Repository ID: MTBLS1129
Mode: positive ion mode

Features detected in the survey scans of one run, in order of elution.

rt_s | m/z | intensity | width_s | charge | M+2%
249 | 914.313 | 4.2e4 | 1 | - | -
249 | 745.260 | 3.9e4 | 2 | - | -
249 | 925.320 | 3.7e4 | 2 | 2 | -
249 | 625.710 | 3.5e4 | 2 | 2 | -
249 | 614.201 | 3.3e4 | 2 | 2 | -
249 | 925.572 | 3.3e4 | 2 | - | -
249 | 743.662 | 3.3e4 | 1 | - | -
249 | 926.562 | 3.2e4 | 2 | - | -
249 | 745.652 | 3.2e4 | 2 | - | -
249 | 627.863 | 3.1e4 | 2 | - | -
249 | 538.612 | 3.0e4 | 2 | - | -
249 | 926.812 | 2.9e4 | 2 | - | -
249 | 532.324 | 2.6e4 | 2 | - | -
249 | 534.758 | 2.5e4 | 2 | - | -
249 | 746.253 | 2.3e4 | 2 | - | -
249 | 535.610 | 2.2e4 | 1 | - | -
249 | 755.441 | 1.7e4 | 2 | - | -
250 | 752.672 | 5.1e4 | 2 | - | -
250 | 620.716 | 5.1e4 | 2 | - | -
250 | 631.570 | 4.3e4 | 2 | - | -
250 | 754.063 | 4.2e4 | 2 | - | -
250 | 753.463 | 3.9e4 | 2 | - | -
250 | 543.485 | 3.8e4 | 2 | - | -
250 | 754.857 | 3.5e4 | 2 | - | -
250 | 753.074 | 3.4e4 | 1 | - | -
250 | 937.815 | 3.3e4 | 2 | - | -
250 | 936.330 | 3.3e4 | 2 | 2 | -
250 | 628.566 | 3.2e4 | 2 | - | -
250 | 937.569 | 3.2e4 | 2 | - | -
250 | 544.902 | 3.2e4 | 2 | - | -
250 | 537.759 | 3.2e4 | 2 | - | -
250 | 544.336 | 3.2e4 | 2 | - | -
250 | 936.577 | 3.2e4 | 2 | - | -
250 | 638.894 | 3.1e4 | 2 | - | -
250 | 543.771 | 2.9e4 | 2 | - | -
250 | 538.044 | 2.7e4 | 2 | - | -
250 | 537.190 | 2.7e4 | 2 | - | -
250 | 544.477 | 2.7e4 | 2 | - | -
250 | 541.051 | 2.7e4 | 2 | - | -
250 | 636.367 | 2.5e4 | 2 | - | -
250 | 544.043 | 2.5e4 | 2 | - | -
250 | 752.466 | 2.4e4 | 2 | - | -
250 | 619.060 | 2.4e4 | 2 | - | -
250 | 628.863 | 2.3e4 | 2 | - | -
250 | 629.864 | 1.9e4 | 2 | - | -
250 | 811.488 | 1.6e4 | 2 | - | -
250 | 762.669 | 5.1e4 | 2 | 1 | -
250 | 634.724 | 4.9e4 | 2 | - | -
250 | 639.558 | 4.9e4 | 2 | - | -
250 | 761.474 | 4.8e4 | 2 | - | -
250 | 550.626 | 4.7e4 | 2 | - | -
250 | 635.389 | 4.3e4 | 3 | 3 | -
250 | 637.906 | 4.3e4 | 2 | - | -
250 | 550.482 | 4.2e4 | 2 | - | -
250 | 635.557 | 3.8e4 | 3 | - | -
250 | 762.871 | 3.8e4 | 2 | - | -
250 | 628.048 | 3.5e4 | 2 | 3 | -
250 | 549.626 | 3.3e4 | 1 | - | -
250 | 550.770 | 3.3e4 | 2 | - | -
250 | 632.548 | 3.2e4 | 2 | - | -
250 | 761.876 | 2.9e4 | 2 | - | -
250 | 948.826 | 2.8e4 | 2 | - | -
250 | 947.584 | 2.7e4 | 2 | - | -
250 | 547.481 | 2.7e4 | 2 | - | -
250 | 948.575 | 2.7e4 | 2 | 2 | -
250 | 544.760 | 2.7e4 | 1 | - | -
250 | 643.080 | 2.6e4 | 2 | - | -
250 | 947.336 | 2.6e4 | 2 | 2 | -
250 | 647.373 | 2.2e4 | 2 | - | -
250 | 644.907 | 5.1e4 | 2 | 3 | -
250 | 771.478 | 4.9e4 | 2 | - | -
250 | 556.913 | 4.8e4 | 2 | - | -
250 | 640.217 | 4.3e4 | 2 | - | -
250 | 549.918 | 4.2e4 | 2 | 1 | -
250 | 770.483 | 4.0e4 | 2 | - | -
250 | 642.228 | 4.0e4 | 2 | 2 | -
250 | 549.774 | 3.8e4 | 2 | - | -
250 | 650.231 | 3.8e4 | 2 | 1 | -
250 | 770.283 | 3.7e4 | 2 | - | -
250 | 557.624 | 3.5e4 | 2 | - | -
250 | 644.739 | 3.5e4 | 2 | 2 | -
250 | 553.775 | 3.4e4 | 2 | - | -
250 | 643.722 | 3.4e4 | 2 | - | -
250 | 771.078 | 3.3e4 | 2 | - | -
250 | 642.892 | 3.3e4 | 2 | 3 | -
250 | 555.926 | 3.3e4 | 2 | - | -
250 | 557.055 | 2.9e4 | 2 | - | -
250 | 771.675 | 2.9e4 | 2 | - | -
250 | 772.270 | 2.9e4 | 2 | - | -
250 | 958.340 | 2.8e4 | 2 | - | -
250 | 636.717 | 2.7e4 | 2 | - | -
250 | 958.590 | 2.7e4 | 2 | - | -
250 | 649.581 | 2.7e4 | 2 | 2 | -
250 | 770.685 | 2.6e4 | 2 | - | -
250 | 557.483 | 2.5e4 | 2 | - | -
250 | 959.580 | 2.4e4 | 2 | - | -
250 | 636.568 | 2.3e4 | 2 | - | -
250 | 556.345 | 2.3e4 | 2 | - | -
250 | 551.051 | 2.2e4 | 2 | - | -
250 | 649.874 | 2.1e4 | 1 | - | -
250 | 648.729 | 2.1e4 | 2 | 2 | -
250 | 657.226 | 2.0e4 | 2 | - | -
251 | 652.905 | 4.8e4 | 2 | 3 | -
251 | 556.205 | 4.1e4 | 2 | - | -
251 | 780.079 | 4.0e4 | 2 | - | -
251 | 780.278 | 4.0e4 | 2 | - | -
251 | 563.201 | 3.9e4 | 2 | - | -
251 | 569.633 | 3.9e4 | 2 | - | -
251 | 556.061 | 3.8e4 | 2 | - | -
251 | 562.495 | 3.7e4 | 3 | - | -
251 | 652.083 | 3.5e4 | 2 | 3 | -
251 | 562.925 | 3.5e4 | 3 | - | -
251 | 553.627 | 3.5e4 | 2 | - | -
251 | 779.287 | 3.5e4 | 2 | - | -
251 | 654.727 | 3.4e4 | 2 | 1 | -
251 | 652.740 | 3.4e4 | 2 | - | -
251 | 779.087 | 3.3e4 | 2 | - | -
251 | 562.634 | 3.2e4 | 2 | - | -
251 | 772.469 | 3.0e4 | 2 | - | -
251 | 779.887 | 2.9e4 | 2 | - | -
251 | 561.787 | 2.8e4 | 2 | - | -
251 | 780.480 | 2.8e4 | 2 | - | -
251 | 642.075 | 2.8e4 | 2 | - | -
251 | 562.781 | 2.7e4 | 2 | - | -
251 | 656.906 | 2.6e4 | 3 | - | -
251 | 969.601 | 2.6e4 | 2 | - | -
251 | 566.348 | 2.6e4 | 2 | - | -
251 | 781.068 | 2.5e4 | 2 | - | -
251 | 664.245 | 2.5e4 | 2 | - | -
251 | 571.786 | 2.5e4 | 2 | - | -
251 | 570.347 | 2.4e4 | 1 | - | -
251 | 970.588 | 2.4e4 | 2 | - | -
251 | 559.772 | 2.4e4 | 2 | - | -
251 | 561.932 | 2.4e4 | 2 | - | -
251 | 969.351 | 2.4e4 | 2 | 2 | -
251 | 647.725 | 2.3e4 | 2 | - | -
251 | 565.930 | 2.1e4 | 1 | - | -
251 | 970.836 | 2.1e4 | 2 | - | -
251 | 656.584 | 1.9e4 | 1 | - | -
251 | 658.379 | 1.7e4 | 1 | - | -
251 | 568.639 | 5.0e4 | 2 | - | -
251 | 569.352 | 4.9e4 | 2 | - | -
251 | 568.932 | 4.8e4 | 2 | - | -
251 | 563.062 | 4.4e4 | 2 | - | -
251 | 667.582 | 4.4e4 | 2 | 3 | -
251 | 569.493 | 4.3e4 | 2 | - | -
251 | 562.352 | 4.1e4 | 2 | - | -
251 | 788.885 | 4.0e4 | 2 | - | -
251 | 656.741 | 3.4e4 | 2 | - | -
251 | 563.772 | 3.3e4 | 2 | - | -
251 | 787.894 | 3.3e4 | 2 | - | -
251 | 572.637 | 3.3e4 | 2 | - | -
251 | 788.093 | 3.2e4 | 2 | - | -
251 | 567.935 | 3.1e4 | 2 | - | -
251 | 563.633 | 3.0e4 | 2 | - | -
251 | 659.917 | 3.0e4 | 2 | - | -
251 | 568.501 | 2.9e4 | 2 | - | -
251 | 568.084 | 2.9e4 | 2 | - | -
251 | 570.058 | 2.8e4 | 2 | - | -
251 | 788.298 | 2.7e4 | 2 | - | -
251 | 661.573 | 2.6e4 | 2 | - | -
251 | 797.689 | 2.6e4 | 2 | - | -
251 | 569.207 | 2.6e4 | 2 | - | -
251 | 664.092 | 2.5e4 | 2 | - | -
251 | 566.209 | 2.5e4 | 2 | - | -
251 | 574.235 | 2.4e4 | 2 | - | -
251 | 568.229 | 2.4e4 | 2 | - | -
251 | 789.284 | 2.4e4 | 2 | - | -
251 | 666.753 | 2.3e4 | 2 | - | -
251 | 570.202 | 2.3e4 | 2 | - | -
251 | 658.736 | 2.3e4 | 2 | - | -
251 | 797.098 | 2.2e4 | 2 | - | -
251 | 980.353 | 2.1e4 | 2 | 2 | -
251 | 570.622 | 2.0e4 | 2 | - | -
251 | 567.784 | 2.0e4 | 2 | - | -
251 | 572.353 | 1.9e4 | 2 | - | -
251 | 578.483 | 1.8e4 | 2 | - | -
251 | 671.389 | 1.6e4 | 2 | - | -
251 | 991.864 | 1.6e4 | 2 | - | -
251 | 575.079 | 5.1e4 | 2 | - | -
251 | 667.092 | 5.0e4 | 2 | - | -
251 | 582.076 | 4.4e4 | 2 | - | -
251 | 574.786 | 4.0e4 | 2 | - | -
251 | 675.913 | 3.7e4 | 2 | 3 | -
251 | 575.217 | 3.4e4 | 2 | - | -
251 | 581.088 | 3.4e4 | 2 | - | -
251 | 666.921 | 3.4e4 | 2 | 3 | -
251 | 569.918 | 3.1e4 | 2 | - | -
251 | 797.889 | 3.1e4 | 2 | 1 | -
251 | 681.604 | 3.1e4 | 3 | 2 | -
251 | 668.410 | 3.0e4 | 2 | 3 | -
251 | 580.655 | 2.9e4 | 2 | - | -
251 | 661.069 | 2.9e4 | 2 | 3 | -
251 | 796.899 | 2.8e4 | 2 | - | -
251 | 571.932 | 2.8e4 | 2 | - | -
251 | 806.694 | 2.8e4 | 2 | - | -
251 | 796.695 | 2.7e4 | 2 | - | -
251 | 980.603 | 2.5e4 | 2 | - | -
251 | 805.703 | 2.5e4 | 2 | - | -
251 | 797.490 | 2.4e4 | 2 | - | -
251 | 674.096 | 2.4e4 | 2 | 3 | -
251 | 579.631 | 2.3e4 | 2 | - | -
251 | 578.086 | 2.3e4 | 2 | - | -
251 | 572.785 | 2.3e4 | 2 | - | -
251 | 672.245 | 2.3e4 | 3 | - | -
251 | 582.493 | 2.2e4 | 2 | - | -
251 | 991.610 | 2.2e4 | 2 | - | -
251 | 669.090 | 2.1e4 | 2 | - | -
251 | 579.484 | 2.1e4 | 2 | - | -
251 | 798.089 | 2.0e4 | 2 | - | -
251 | 669.738 | 1.9e4 | 2 | - | -
251 | 992.855 | 1.9e4 | 2 | - | -
251 | 781.474 | 1.9e4 | 2 | - | -
251 | 585.483 | 1.8e4 | 2 | - | -
251 | 585.788 | 1.8e4 | 2 | - | -
251 | 665.737 | 1.8e4 | 2 | - | -
251 | 579.330 | 1.7e4 | 2 | - | -
251 | 664.906 | 1.7e4 | 1 | 3 | -
252 | 581.366 | 4.9e4 | 2 | - | -
252 | 675.095 | 4.8e4 | 3 | 2 | -
252 | 581.218 | 4.4e4 | 2 | - | -
252 | 581.929 | 4.2e4 | 2 | - | -
252 | 581.788 | 4.0e4 | 2 | - | -
252 | 588.216 | 4.0e4 | 2 | - | -
252 | 674.261 | 3.7e4 | 2 | 3 | -
252 | 582.635 | 3.4e4 | 3 | 1 | -
252 | 581.506 | 3.3e4 | 2 | - | -
252 | 578.784 | 3.3e4 | 2 | - | -
252 | 681.766 | 3.2e4 | 2 | 3 | -
252 | 582.216 | 3.1e4 | 2 | - | -
252 | 588.503 | 3.0e4 | 3 | - | -
252 | 675.415 | 2.9e4 | 2 | 3 | -
252 | 806.492 | 2.8e4 | 2 | - | -
252 | 580.798 | 2.7e4 | 2 | - | -
252 | 587.945 | 2.4e4 | 2 | - | -
252 | 587.091 | 2.2e4 | 2 | - | -
252 | 815.300 | 2.1e4 | 2 | - | -
252 | 580.511 | 2.1e4 | 2 | - | -
252 | 580.942 | 2.1e4 | 2 | - | -
252 | 815.502 | 2.1e4 | 2 | 1 | -
252 | 584.940 | 2.0e4 | 2 | - | -
252 | 592.947 | 2.0e4 | 2 | - | -
252 | 798.680 | 2.0e4 | 2 | - | -
252 | 676.742 | 2.0e4 | 2 | - | -
252 | 678.752 | 1.8e4 | 2 | - | -
252 | 585.636 | 1.8e4 | 1 | - | -
252 | 806.302 | 1.8e4 | 2 | - | -
252 | 806.900 | 1.8e4 | 2 | - | -
252 | 583.485 | 1.7e4 | 1 | - | -
252 | 815.101 | 1.3e4 | 2 | - | -
252 | 587.653 | 4.5e4 | 2 | - | -
252 | 682.420 | 4.4e4 | 3 | 3 | -
252 | 587.512 | 4.2e4 | 2 | - | -
252 | 587.797 | 4.0e4 | 2 | - | -
252 | 594.794 | 3.5e4 | 2 | - | -
252 | 683.253 | 3.3e4 | 2 | 3 | -
252 | 586.946 | 3.2e4 | 2 | - | -
252 | 683.416 | 2.9e4 | 2 | - | -
252 | 590.799 | 2.6e4 | 2 | - | -
252 | 586.800 | 2.5e4 | 3 | - | -
252 | 593.097 | 2.5e4 | 2 | - | -
252 | 593.656 | 2.4e4 | 2 | - | -
252 | 588.076 | 2.4e4 | 2 | - | -
252 | 595.215 | 2.1e4 | 2 | - | -
252 | 688.934 | 2.0e4 | 2 | 3 | -
252 | 587.364 | 2.0e4 | 2 | - | -
252 | 814.506 | 2.0e4 | 2 | - | -
252 | 595.361 | 1.9e4 | 2 | - | -
252 | 679.746 | 1.9e4 | 2 | - | -
252 | 588.641 | 1.9e4 | 2 | - | -
252 | 591.641 | 1.9e4 | 1 | - | -
252 | 814.307 | 1.9e4 | 2 | - | -
252 | 590.947 | 1.8e4 | 2 | - | -
252 | 681.927 | 1.8e4 | 2 | 3 | -
252 | 690.259 | 1.8e4 | 2 | 3 | -
252 | 814.708 | 1.7e4 | 2 | - | -
252 | 679.099 | 1.6e4 | 2 | - | -
252 | 690.422 | 1.5e4 | 2 | 3 | -
252 | 598.493 | 1.4e4 | 2 | - | -
252 | 593.799 | 5.1e4 | 2 | - | -
252 | 594.652 | 4.0e4 | 2 | - | -
252 | 689.762 | 3.8e4 | 2 | 3 | -
252 | 689.928 | 3.7e4 | 3 | - | -
252 | 600.940 | 3.6e4 | 2 | - | -
252 | 600.090 | 3.5e4 | 2 | - | -
252 | 600.800 | 3.4e4 | 2 | - | -
252 | 600.231 | 3.4e4 | 2 | - | -
252 | 594.086 | 3.0e4 | 2 | - | -
252 | 689.104 | 2.9e4 | 2 | 2 | -
252 | 600.374 | 2.6e4 | 2 | - | -
252 | 600.655 | 2.6e4 | 2 | - | -
252 | 697.095 | 2.5e4 | 3 | 3 | -
252 | 601.647 | 2.5e4 | 2 | - | -
252 | 588.790 | 2.5e4 | 2 | - | -
252 | 599.950 | 2.5e4 | 2 | - | -
252 | 601.083 | 2.4e4 | 2 | - | -
252 | 599.525 | 2.2e4 | 2 | - | -
252 | 597.799 | 2.2e4 | 2 | - | -
252 | 824.107 | 2.2e4 | 2 | 1 | -
252 | 600.517 | 2.1e4 | 2 | - | -
252 | 597.641 | 1.9e4 | 2 | - | -
252 | 589.071 | 1.9e4 | 2 | - | -
252 | 593.246 | 1.9e4 | 2 | - | -
252 | 696.440 | 1.9e4 | 2 | - | -
252 | 824.305 | 1.8e4 | 2 | - | -
252 | 824.504 | 1.6e4 | 2 | - | -
252 | 599.670 | 1.6e4 | 2 | - | -
252 | 696.932 | 1.5e4 | 2 | 3 | -
252 | 595.075 | 1.5e4 | 2 | - | -
252 | 601.224 | 1.5e4 | 2 | - | -
252 | 597.492 | 1.3e4 | 1 | - | -
252 | 599.378 | 1.2e4 | 2 | - | -
252 | 698.751 | 1.2e4 | 2 | - | -
252 | 687.749 | 1.1e4 | 2 | - | -
253 | 606.521 | 3.4e4 | 2 | - | -
253 | 606.376 | 2.9e4 | 3 | - | -
253 | 612.667 | 2.8e4 | 2 | - | -
253 | 606.664 | 2.8e4 | 2 | - | -
253 | 607.229 | 2.6e4 | 2 | - | -
253 | 607.088 | 2.4e4 | 2 | - | -
253 | 613.376 | 2.4e4 | 2 | - | -
253 | 613.659 | 2.2e4 | 2 | - | -
253 | 606.956 | 2.2e4 | 2 | - | -
253 | 607.371 | 2.2e4 | 2 | - | -
253 | 605.814 | 2.2e4 | 2 | - | -
253 | 696.270 | 2.0e4 | 2 | 2 | -
253 | 605.960 | 2.0e4 | 2 | - | -
253 | 607.653 | 1.9e4 | 2 | - | -
253 | 704.434 | 1.9e4 | 2 | 3 | -
253 | 705.267 | 1.7e4 | 2 | - | -
253 | 705.432 | 1.6e4 | 2 | - | -
253 | 594.225 | 1.6e4 | 2 | - | -
253 | 832.913 | 1.5e4 | 2 | - | -
253 | 704.268 | 1.5e4 | 2 | 2 | -
253 | 606.234 | 1.5e4 | 2 | - | -
253 | 841.918 | 1.5e4 | 1 | - | -
253 | 603.941 | 1.5e4 | 2 | - | -
253 | 842.113 | 1.4e4 | 1 | - | -
253 | 840.921 | 1.3e4 | 2 | - | -
253 | 831.916 | 1.3e4 | 2 | - | -
253 | 604.648 | 1.2e4 | 2 | - | -
253 | 606.106 | 1.1e4 | 2 | - | -
253 | 710.942 | 1.1e4 | 2 | - | -
253 | 604.790 | 1.0e4 | 2 | - | -
253 | 612.809 | 3.6e4 | 2 | - | -
253 | 618.963 | 2.7e4 | 1 | - | -
253 | 612.961 | 2.5e4 | 2 | - | -
253 | 613.518 | 2.3e4 | 2 | - | -
253 | 711.771 | 2.3e4 | 2 | 3 | -
253 | 619.809 | 2.0e4 | 2 | - | -
253 | 606.806 | 2.0e4 | 2 | - | -
253 | 619.097 | 2.0e4 | 2 | 1 | -
253 | 612.110 | 1.9e4 | 2 | - | -
253 | 703.777 | 1.9e4 | 1 | - | -
253 | 611.958 | 1.9e4 | 2 | - | -
253 | 619.962 | 1.8e4 | 2 | - | -
253 | 711.940 | 1.8e4 | 2 | 1 | -
253 | 712.770 | 1.5e4 | 2 | - | -
253 | 607.938 | 1.5e4 | 1 | - | -
253 | 619.527 | 1.5e4 | 2 | - | -
253 | 613.108 | 1.4e4 | 2 | - | -
253 | 711.120 | 1.4e4 | 2 | 2 | -
253 | 850.718 | 1.3e4 | 1 | - | -
253 | 613.236 | 1.3e4 | 2 | - | -
253 | 613.946 | 1.2e4 | 2 | - | -
253 | 719.937 | 1.1e4 | 2 | - | -
253 | 718.283 | 1.1e4 | 1 | 3 | -
253 | 625.672 | 1.1e4 | 2 | - | -
253 | 849.726 | 1.0e4 | 2 | - | -
253 | 712.275 | 9.6e3 | 1 | - | -
253 | 618.534 | 8.3e3 | 1 | - | -
253 | 619.664 | 2.3e4 | 2 | - | -
253 | 625.383 | 1.9e4 | 2 | - | -
253 | 625.968 | 1.7e4 | 3 | - | -
253 | 618.812 | 1.6e4 | 2 | - | -
253 | 625.529 | 1.6e4 | 2 | - | -
253 | 619.237 | 1.4e4 | 2 | - | -
253 | 624.681 | 1.4e4 | 2 | - | -
253 | 616.665 | 1.4e4 | 2 | - | -
253 | 614.087 | 1.3e4 | 2 | - | -
253 | 719.108 | 1.3e4 | 2 | - | -
253 | 624.821 | 1.3e4 | 2 | - | -
253 | 113.964 | 1.2e4 | 82 | - | -
253 | 620.377 | 1.1e4 | 2 | - | -
253 | 625.114 | 1.1e4 | 2 | - | -
253 | 620.658 | 1.1e4 | 2 | - | -
253 | 868.323 | 1.0e4 | 2 | - | -
253 | 620.513 | 1.0e4 | 2 | - | -
253 | 859.327 | 1.0e4 | 2 | - | -
253 | 622.661 | 9.6e3 | 2 | - | -
253 | 471.183 | 8.9e3 | 2 | - | -
253 | 620.229 | 7.9e3 | 1 | - | -
253 | 639.389 | 7.8e3 | 2 | - | -
254 | 626.098 | 1.6e4 | 2 | - | -
254 | 625.242 | 1.4e4 | 2 | - | -
254 | 632.240 | 1.4e4 | 2 | - | -
254 | 625.814 | 1.4e4 | 1 | - | -
254 | 631.820 | 1.3e4 | 2 | - | -
254 | 720.103 | 1.2e4 | 2 | - | -
254 | 631.539 | 1.2e4 | 2 | - | -
